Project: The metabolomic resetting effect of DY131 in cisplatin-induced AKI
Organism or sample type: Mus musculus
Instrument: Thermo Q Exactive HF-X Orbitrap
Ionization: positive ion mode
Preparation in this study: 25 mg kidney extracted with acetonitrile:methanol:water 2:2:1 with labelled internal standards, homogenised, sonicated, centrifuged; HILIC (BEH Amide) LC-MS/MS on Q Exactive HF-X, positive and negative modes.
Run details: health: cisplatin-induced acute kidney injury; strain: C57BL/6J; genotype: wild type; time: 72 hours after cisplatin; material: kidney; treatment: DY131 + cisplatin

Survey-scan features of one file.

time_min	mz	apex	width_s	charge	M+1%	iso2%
9.00	218.1	9.3e4	4	-	-	-
9.00	297.9	1.5e4	57	-	-	-
9.00	279.0	1.3e4	45	-	-	-
9.00	349.1	1.1e4	8	-	-	-
9.00	74.4	6.9e3	7	-	-	-
9.02	139.1	6.8e4	19	-	-	-
9.02	203.1	4.6e4	4	-	-	-
9.02	179.1	2.1e4	11	-	-	-
9.02	292.2	2.1e4	13	-	-	-
9.02	82.1	1.4e4	16	-	-	-
9.04	364.2	3.0e4	6	-	-	-
9.04	234.1	2.4e4	5	-	-	-
9.04	145.1	2.1e4	14	-	-	-
9.04	311.2	1.9e4	84	-	-	-
9.04	210.2	1.9e4	31	-	-	-
9.04	294.2	1.5e4	56	-	-	-
9.04	253.1	1.3e4	28	-	-	-
9.05	288.3	2.1e5	7	-	-	-
9.05	434.7	1.7e5	6	-	-	-
9.05	435.2	8.3e4	6	-	-	-
9.07	224.1	4.8e4	103	-	-	-
9.07	221.1	2.3e4	6	-	-	-
9.07	430.2	1.4e4	7	-	-	-
9.08	312.2	4.6e4	5	-	-	-
9.08	312.5	2.2e4	5	-	-	-
9.10	491.8	1.0e5	4	-	-	-
9.10	144.1	7.1e4	15	-	-	-
9.10	201.0	2.1e4	29	-	-	-
9.10	264.1	1.5e4	18	-	-	-
9.12	161.1	3.3e5	8	-	-	-
9.12	427.7	1.0e5	5	-	-	-
9.12	428.2	4.3e4	5	-	-	-
9.12	305.1	1.2e4	6	-	-	-
9.13	385.7	1.3e5	4	-	-	-
9.13	193.1	8.0e4	6	-	-	-
9.13	209.1	6.4e4	5	-	-	-
9.13	182.0	4.8e4	104	-	-	-
9.13	166.1	4.1e4	89	-	-	-
9.13	386.2	2.9e4	8	-	-	-
9.13	195.1	2.6e4	17	-	-	-
9.13	266.1	2.4e4	56	-	-	-
9.13	508.0	1.1e4	8	-	-	-
9.15	165.0	1.7e5	12	-	-	-
9.15	310.2	8.5e4	60	-	-	-
9.15	236.1	6.6e4	4	-	-	-
9.15	200.1	6.0e4	80	-	-	-
9.15	117.1	3.6e4	9	-	-	-
9.15	325.2	2.9e4	6	-	-	-
9.15	308.2	2.8e4	85	-	-	-
9.15	123.6	2.8e4	4	-	-	-
9.15	408.2	2.4e4	49	-	-	-
9.15	183.1	1.6e4	95	-	-	-
9.15	135.1	1.5e4	27	-	-	-
9.15	276.0	1.4e4	8	-	-	-
9.15	537.2	1.3e4	11	-	-	-
9.15	302.1	1.2e4	8	-	-	-
9.15	263.1	1.2e4	19	-	-	-
9.15	255.1	8.6e3	10	-	-	-
9.16	152.1	1.0e5	112	-	-	-
9.16	225.2	9.9e4	18	-	-	-
9.16	187.1	4.0e4	76	-	-	-
9.16	302.9	2.1e4	4	-	-	-
9.16	329.2	1.3e4	24	-	-	-
9.18	214.6	3.7e4	8	-	-	-
9.18	186.6	1.6e4	5	-	-	-
9.19	186.1	7.6e4	8	-	-	-
9.19	337.1	7.0e4	103	-	-	-
9.19	177.1	2.6e4	8	-	-	-
9.19	269.1	1.9e4	79	-	-	-
9.21	179.1	1.1e5	8	-	-	-
9.21	153.1	7.6e4	70	-	-	-
9.21	199.6	2.4e4	8	-	-	-
9.21	299.2	8.6e3	9	-	-	-
9.22	199.1	1.3e5	7	-	-	-
9.22	282.2	1.1e4	23	-	-	-
9.24	188.2	1.7e5	47	-	-	-
9.24	165.0	1.6e5	17	-	-	-
9.24	325.2	3.4e4	20	-	-	-
9.24	158.6	2.0e4	5	-	-	-
9.24	373.9	1.1e4	21	-	-	-
9.26	237.2	7.3e4	10	-	-	-
9.26	370.2	4.3e4	3	-	-	-
9.26	380.9	1.0e4	23	-	-	-
9.27	209.2	6.4e4	7	-	-	-
9.27	228.2	4.9e4	58	-	-	-
9.27	177.1	2.2e4	9	-	-	-
9.27	235.1	1.3e4	12	-	-	-
9.27	338.1	1.3e4	39	-	-	-
9.30	369.2	3.9e5	7	1	19	-
9.30	151.6	2.6e5	8	-	-	-
9.30	225.2	9.4e4	5	-	-	-
9.30	185.1	8.8e4	10	-	-	-
9.30	298.2	2.6e4	11	-	-	-
9.30	262.9	1.4e4	59	-	-	-
9.32	280.2	2.5e4	80	-	-	-
9.34	195.1	2.4e4	8	-	-	-
9.34	215.1	1.1e4	11	-	-	-
9.35	217.1	2.4e4	60	-	-	-
9.35	210.2	2.1e4	19	-	-	-
9.35	251.2	2.1e4	8	-	-	-
